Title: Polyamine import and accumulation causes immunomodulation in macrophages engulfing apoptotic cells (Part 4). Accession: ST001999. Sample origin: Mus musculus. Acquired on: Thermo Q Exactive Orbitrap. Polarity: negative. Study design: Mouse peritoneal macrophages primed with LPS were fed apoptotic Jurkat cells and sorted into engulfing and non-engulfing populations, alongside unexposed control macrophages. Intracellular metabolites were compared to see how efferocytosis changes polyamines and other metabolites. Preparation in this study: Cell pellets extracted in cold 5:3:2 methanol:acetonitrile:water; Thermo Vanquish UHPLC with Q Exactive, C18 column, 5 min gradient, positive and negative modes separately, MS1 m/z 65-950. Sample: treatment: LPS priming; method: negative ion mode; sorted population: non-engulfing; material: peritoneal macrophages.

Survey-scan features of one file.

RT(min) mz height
0.65 340.934 1.2e6
0.65 359.119 1.1e6
0.65 129.018 1.0e6
0.65 420.940 9.9e5
0.65 237.091 9.6e5
0.65 159.029 7.6e5
0.65 200.972 6.6e5
0.65 422.937 6.5e5
0.65 324.921 6.0e5
0.65 175.024 5.1e5
0.65 184.959 5.1e5
0.65 149.044 4.6e5
0.65 502.943 3.9e5
0.65 406.924 3.7e5
0.65 258.913 3.4e5
0.65 247.022 3.2e5
0.65 297.036 3.1e5
0.65 382.880 3.0e5
0.65 133.990 2.9e5
0.65 298.923 2.8e5
0.65 99.007 2.7e5
0.65 504.940 2.6e5
0.65 296.926 2.5e5
0.66 131.034 6.9e5
0.66 364.978 5.1e5
0.66 85.028 4.8e5
0.66 277.033 3.9e5
0.66 260.975 3.5e5
0.66 164.956 3.4e5
0.66 106.040 2.5e5
0.67 320.971 5.4e5
0.67 82.953 4.9e5
0.67 74.960 4.0e5
0.67 282.958 3.8e5
0.67 156.964 3.1e5
0.68 362.981 1.8e6
0.68 444.984 8.3e5
0.68 348.966 6.9e5
0.68 430.969 4.1e5
0.68 526.987 4.0e5
0.68 402.974 3.0e5
0.68 238.968 3.0e5
0.69 141.015 7.5e7
0.69 116.927 1.2e6
0.69 74.023 3.8e5
0.70 127.000 1.9e7
0.70 223.019 8.0e6
0.70 305.023 7.9e6
0.70 99.005 5.3e6
0.70 387.026 4.6e6
0.70 181.008 3.6e6
0.70 291.007 3.0e6
0.70 263.012 2.0e6
0.70 209.004 1.9e6
0.70 345.015 1.7e6
0.70 75.007 1.1e6
0.70 127.995 8.5e5
0.70 427.018 8.0e5
0.70 156.990 7.4e5
0.70 166.993 7.1e5
0.70 246.981 6.7e5
0.70 331.000 6.1e5
0.70 86.023 5.8e5
0.70 248.996 5.6e5
0.70 97.039 5.1e5
0.70 72.008 4.1e5
0.70 413.003 3.9e5
0.70 509.021 3.6e5
0.70 142.995 2.9e5
0.70 478.974 2.5e5
0.70 113.021 1.7e6
0.70 321.080 7.3e5
0.70 84.989 6.6e5
0.70 410.987 5.7e5
0.70 492.990 4.6e5
0.70 574.993 3.8e5
0.70 560.977 2.9e5
0.70 656.996 2.6e5
0.70 396.971 2.6e5
0.70 261.059 2.5e5
0.71 328.984 4.1e5
0.77 141.021 3.3e5
0.84 470.032 3.0e5
0.87 141.015 5.1e7
0.87 469.029 2.4e6
0.87 455.013 1.4e6
0.87 551.032 1.4e6
0.87 633.035 7.5e5
0.87 619.019 6.1e5
0.87 715.038 4.5e5
0.87 701.022 4.0e5
0.89 141.015 5.0e7
0.89 373.010 2.2e6
0.89 537.016 9.5e5
0.89 358.995 6.3e5
0.89 97.039 4.9e5
0.89 440.997 4.2e5
0.89 403.000 3.9e5
0.89 320.997 3.8e5
0.89 523.000 3.8e5
